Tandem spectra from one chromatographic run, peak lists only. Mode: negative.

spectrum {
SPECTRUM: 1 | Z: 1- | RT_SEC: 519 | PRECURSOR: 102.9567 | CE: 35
(96.4102, 100)
(68.0607, 99)
(60.1772, 98)
(97.4568, 98)
(53.2370, 85)
}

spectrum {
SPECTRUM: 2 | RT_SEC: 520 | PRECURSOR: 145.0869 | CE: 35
(100.9333, 100)
(99.9255, 8)
(99.0813, 4)
(145.0866, 3)
(116.9282, 3)
(115.9204, 3)
(83.9305, 2)
}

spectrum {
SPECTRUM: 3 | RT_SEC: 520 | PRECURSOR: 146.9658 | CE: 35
(61.9880, 100)
(102.9317, 32)
(100.9330, 8)
(100.9255, 7)
(102.9374, 4)
(100.9294, 4)
(99.9250, 4)
(65.9543, 3)
}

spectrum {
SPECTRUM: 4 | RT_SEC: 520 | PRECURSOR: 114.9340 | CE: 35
(97.9311, 100)
(114.9338, 88)
(56.2554, 8)
(98.6155, 7)
(63.1180, 7)
(85.1755, 7)
(62.2957, 6)
}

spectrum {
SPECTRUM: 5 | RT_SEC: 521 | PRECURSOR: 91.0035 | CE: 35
(53.7744, 100)
(59.3404, 88)
(78.9545, 87)
(50.4562, 83)
}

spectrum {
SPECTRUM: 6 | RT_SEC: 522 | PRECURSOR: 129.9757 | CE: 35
(61.9880, 100)
(88.0400, 19)
(97.9309, 13)
(63.9785, 9)
(62.9574, 8)
(125.8386, 8)
(55.0852, 8)
(51.9595, 8)
(54.9339, 7)
}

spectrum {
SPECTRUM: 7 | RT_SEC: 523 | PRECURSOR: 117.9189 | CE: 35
(100.9256, 100)
(99.9255, 29)
(101.9240, 16)
(117.9185, 13)
(101.9293, 4)
(52.8978, 3)
}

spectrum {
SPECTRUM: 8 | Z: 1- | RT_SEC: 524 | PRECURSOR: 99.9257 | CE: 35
(99.9256, 100)
(96.1318, 18)
(51.9911, 16)
(50.9415, 16)
(61.9089, 15)
(61.0111, 15)
(62.0908, 15)
}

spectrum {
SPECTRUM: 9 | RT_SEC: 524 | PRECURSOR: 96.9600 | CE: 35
(96.9598, 100)
(78.9587, 82)
(79.9570, 41)
(68.9750, 3)
}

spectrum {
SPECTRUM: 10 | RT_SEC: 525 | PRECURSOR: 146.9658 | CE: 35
(61.9880, 100)
(102.9318, 33)
(100.9332, 7)
(68.9947, 4)
(122.9000, 4)
}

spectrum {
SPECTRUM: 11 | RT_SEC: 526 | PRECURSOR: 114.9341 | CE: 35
(97.9310, 100)
(114.9338, 86)
(66.6300, 9)
(67.1667, 8)
(87.2059, 8)
(101.2709, 8)
(64.4313, 7)
(52.7140, 7)
}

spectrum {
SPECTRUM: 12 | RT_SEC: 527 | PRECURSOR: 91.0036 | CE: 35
(65.0855, 100)
(77.4415, 86)
(53.8406, 82)
(52.8078, 79)
(82.9412, 78)
(57.8157, 76)
}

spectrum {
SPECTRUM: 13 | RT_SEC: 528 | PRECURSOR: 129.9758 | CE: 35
(61.9880, 100)
(88.0399, 12)
(124.8849, 7)
(85.9210, 6)
}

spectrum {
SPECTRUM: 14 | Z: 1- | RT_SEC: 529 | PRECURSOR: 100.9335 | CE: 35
(100.9331, 100)
(76.0784, 85)
(87.9755, 74)
(83.8698, 70)
(58.0525, 66)
(99.0513, 66)
}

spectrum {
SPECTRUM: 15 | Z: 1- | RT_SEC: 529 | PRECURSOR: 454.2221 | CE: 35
(181.0267, 100)
(151.0161, 58)
(227.0321, 3)
(62.9638, 2)
(244.0607, 2)
(127.0510, 2)
(378.7434, 1)
(263.9644, 1)
(343.2821, 1)
(113.9932, 1)
(181.9558, 1)
(436.6728, 1)
}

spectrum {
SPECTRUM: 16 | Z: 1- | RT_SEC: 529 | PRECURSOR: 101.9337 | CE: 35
(68.5606, 100)
(95.7543, 94)
(65.8776, 94)
(53.8862, 93)
(62.1883, 92)
(78.3264, 88)
}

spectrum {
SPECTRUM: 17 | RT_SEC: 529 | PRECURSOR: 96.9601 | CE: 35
(96.9598, 100)
(78.9587, 85)
(79.9571, 34)
(56.8965, 3)
}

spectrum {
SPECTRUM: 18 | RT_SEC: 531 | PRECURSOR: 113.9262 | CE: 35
(97.9311, 100)
(113.9259, 66)
(50.9177, 9)
(61.9383, 9)
}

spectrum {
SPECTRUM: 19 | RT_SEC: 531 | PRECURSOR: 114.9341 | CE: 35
(97.9310, 100)
(114.9337, 90)
(85.0858, 8)
(99.8743, 7)
}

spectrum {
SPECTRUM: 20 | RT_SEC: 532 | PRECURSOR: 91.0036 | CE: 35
(68.4458, 100)
(57.3961, 90)
(64.4035, 88)
(58.8288, 87)
(82.6904, 85)
(61.6977, 77)
(51.5976, 75)
}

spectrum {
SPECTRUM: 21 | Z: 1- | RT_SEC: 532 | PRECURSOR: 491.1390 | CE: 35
(100.9333, 100)
(130.9438, 57)
(115.9203, 1)
}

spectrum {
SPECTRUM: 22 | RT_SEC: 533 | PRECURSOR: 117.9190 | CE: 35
(100.9256, 100)
(99.9253, 29)
(101.9239, 21)
(117.9185, 14)
(70.0955, 3)
}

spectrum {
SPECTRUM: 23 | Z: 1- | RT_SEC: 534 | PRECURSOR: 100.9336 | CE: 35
(76.6248, 100)
(86.1369, 97)
(88.1632, 91)
(91.1774, 88)
(52.2558, 81)
(58.9892, 81)
(57.1390, 78)
(58.5304, 77)
(52.4388, 77)
}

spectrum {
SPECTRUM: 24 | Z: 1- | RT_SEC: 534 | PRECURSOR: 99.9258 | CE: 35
(99.9254, 100)
(80.5335, 15)
(61.9184, 13)
(86.4186, 13)
(73.2032, 12)
(66.9352, 12)
(55.3133, 12)
(68.1905, 12)
(62.3945, 11)
}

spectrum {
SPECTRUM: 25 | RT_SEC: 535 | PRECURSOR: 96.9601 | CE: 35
(96.9598, 100)
(78.9587, 87)
(79.9570, 36)
(61.9500, 3)
}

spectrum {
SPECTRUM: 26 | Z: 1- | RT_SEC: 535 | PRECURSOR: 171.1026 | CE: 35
(127.0759, 100)
(102.9564, 68)
(171.1023, 48)
(126.8803, 31)
(72.0019, 20)
(74.0504, 19)
(86.8963, 17)
}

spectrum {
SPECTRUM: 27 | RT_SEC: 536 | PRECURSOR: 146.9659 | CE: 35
(61.9880, 100)
(102.9318, 24)
(146.9650, 5)
(102.9374, 4)
(50.9056, 4)
(113.1506, 4)
(139.9116, 3)
(62.9590, 3)
}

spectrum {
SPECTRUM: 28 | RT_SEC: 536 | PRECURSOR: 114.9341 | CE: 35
(114.9338, 100)
(97.9310, 93)
(68.4488, 8)
(59.4327, 8)
(85.1054, 7)
(94.2805, 7)
(67.2238, 7)
}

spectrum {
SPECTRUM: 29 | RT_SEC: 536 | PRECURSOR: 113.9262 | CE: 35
(97.9311, 100)
(113.9258, 57)
(62.5812, 9)
(87.9866, 9)
}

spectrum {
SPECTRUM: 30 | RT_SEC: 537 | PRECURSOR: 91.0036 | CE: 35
(50.9219, 100)
(55.0042, 94)
(55.0056, 92)
}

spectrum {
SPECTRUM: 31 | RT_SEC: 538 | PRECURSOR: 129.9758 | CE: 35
(61.9880, 100)
(88.0400, 16)
(98.9385, 11)
(50.9076, 7)
(55.0648, 7)
}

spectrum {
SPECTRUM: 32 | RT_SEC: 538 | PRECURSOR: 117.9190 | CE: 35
(100.9256, 100)
(99.9254, 32)
(101.9238, 20)
(117.9185, 12)
(101.9294, 4)
(102.1290, 4)
(61.9917, 4)
(112.9255, 4)
(98.1139, 4)
(80.0504, 3)
}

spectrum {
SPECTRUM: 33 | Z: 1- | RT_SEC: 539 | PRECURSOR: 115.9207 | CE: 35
(99.9255, 100)
(115.9203, 93)
(83.9303, 1)
}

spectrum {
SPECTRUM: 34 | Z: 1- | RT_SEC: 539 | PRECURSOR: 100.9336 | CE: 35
(62.0737, 100)
(100.9330, 99)
(76.9496, 94)
(90.0252, 80)
}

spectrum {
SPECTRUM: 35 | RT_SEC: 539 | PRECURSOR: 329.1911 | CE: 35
(102.9332, 100)
(329.1924, 93)
(146.9229, 66)
(192.9283, 21)
(130.9392, 11)
(100.9333, 10)
(116.9279, 8)
(86.9492, 8)
(228.2545, 7)
(211.9827, 6)
(117.9035, 6)
(68.0532, 6)
(61.9338, 6)
(216.1279, 6)
(69.9801, 5)
}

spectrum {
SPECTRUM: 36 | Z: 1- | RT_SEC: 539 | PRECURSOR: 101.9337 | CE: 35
(67.0773, 100)
(53.1610, 86)
(51.5526, 84)
(63.1361, 81)
(53.6051, 77)
(54.8342, 76)
(59.5075, 73)
(62.7949, 72)
}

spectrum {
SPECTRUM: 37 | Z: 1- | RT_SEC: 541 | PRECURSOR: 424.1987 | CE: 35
(61.9880, 100)
(424.1999, 1)
}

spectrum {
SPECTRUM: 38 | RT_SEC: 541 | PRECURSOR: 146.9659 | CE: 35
(61.9880, 100)
(102.9316, 38)
(100.9335, 12)
(102.9375, 10)
(91.9964, 6)
(120.8397, 5)
(126.8469, 5)
(50.0457, 5)
}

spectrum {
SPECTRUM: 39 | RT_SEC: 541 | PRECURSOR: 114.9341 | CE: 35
(97.9311, 100)
(114.9338, 97)
(50.1508, 10)
(101.3158, 9)
(64.4862, 8)
(86.9227, 8)
(80.7125, 8)
(53.1207, 7)
}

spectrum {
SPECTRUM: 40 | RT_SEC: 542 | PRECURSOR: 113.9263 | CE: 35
(97.9309, 100)
(113.9259, 95)
(75.3154, 10)
(61.4982, 10)
(56.6708, 9)
(51.7443, 9)
(111.6127, 9)
(63.8668, 9)
(63.4815, 9)
(63.3807, 8)
}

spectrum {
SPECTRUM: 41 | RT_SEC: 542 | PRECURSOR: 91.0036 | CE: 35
(64.3930, 100)
(57.9732, 89)
}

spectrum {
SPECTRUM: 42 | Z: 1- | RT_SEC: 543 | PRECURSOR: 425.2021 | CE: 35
(61.9881, 100)
(155.0123, 8)
(100.9334, 8)
(96.9595, 8)
(204.8230, 8)
(85.0739, 6)
}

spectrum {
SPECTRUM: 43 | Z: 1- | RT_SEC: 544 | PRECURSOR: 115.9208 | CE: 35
(99.9255, 100)
(115.9203, 84)
(83.9305, 1)
}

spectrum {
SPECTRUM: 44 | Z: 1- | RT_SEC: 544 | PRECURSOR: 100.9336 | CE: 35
(100.9335, 100)
(77.1090, 76)
(86.1131, 74)
(68.9811, 69)
}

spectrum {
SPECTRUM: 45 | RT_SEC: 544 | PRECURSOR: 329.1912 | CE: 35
(102.9332, 100)
(146.9229, 61)
(329.1913, 18)
(192.9281, 16)
(86.9495, 9)
(130.9393, 9)
(100.9332, 7)
(121.9538, 5)
(116.8396, 5)
(122.0746, 5)
(84.9263, 5)
(149.8104, 5)
(165.8996, 5)
(220.0699, 5)
(63.8969, 4)
}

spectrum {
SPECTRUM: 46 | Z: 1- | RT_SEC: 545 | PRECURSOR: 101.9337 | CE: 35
(56.5526, 100)
(94.3720, 89)
(58.5457, 88)
(51.9919, 82)
(53.0799, 81)
(57.8771, 79)
(55.9596, 79)
(53.4836, 77)
(70.7276, 75)
}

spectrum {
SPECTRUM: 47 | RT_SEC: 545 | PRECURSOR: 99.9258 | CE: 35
(99.9254, 100)
(90.2506, 17)
(70.8628, 17)
(70.7597, 17)
(70.8703, 17)
(83.9715, 17)
(77.3250, 16)
(66.4019, 15)
(51.6607, 15)
(51.3657, 15)
(94.6148, 15)
(74.0352, 14)
}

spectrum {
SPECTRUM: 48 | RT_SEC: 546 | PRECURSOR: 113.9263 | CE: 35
(97.9310, 100)
(113.9259, 67)
(57.5257, 10)
(109.6151, 9)
(79.5903, 9)
(105.1451, 8)
(57.1590, 8)
(58.1849, 8)
(89.7443, 8)
}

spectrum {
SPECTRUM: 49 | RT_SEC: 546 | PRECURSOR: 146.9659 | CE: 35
(61.9880, 100)
(102.9316, 34)
(102.9375, 10)
(101.9237, 8)
(146.9654, 5)
(75.1062, 5)
}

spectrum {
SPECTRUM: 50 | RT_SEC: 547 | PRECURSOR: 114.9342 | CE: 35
(97.9310, 100)
(114.9337, 96)
(56.1809, 8)
(55.9645, 7)
(62.1290, 7)
(68.7905, 7)
(75.6944, 7)
(62.6121, 7)
}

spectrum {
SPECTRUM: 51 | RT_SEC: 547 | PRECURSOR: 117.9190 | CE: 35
(100.9256, 100)
(99.9254, 27)
(101.9238, 25)
(117.9186, 17)
(81.9257, 3)
(69.9639, 3)
}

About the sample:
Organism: Homo sapiens
MS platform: Thermo Fusion Tribrid Orbitrap
Clinical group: ulcerative colitis
Treatment: after FMT-AID
Material: colon biopsy
Sample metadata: factor: Post-FMT; sample source: Biopsy
Study: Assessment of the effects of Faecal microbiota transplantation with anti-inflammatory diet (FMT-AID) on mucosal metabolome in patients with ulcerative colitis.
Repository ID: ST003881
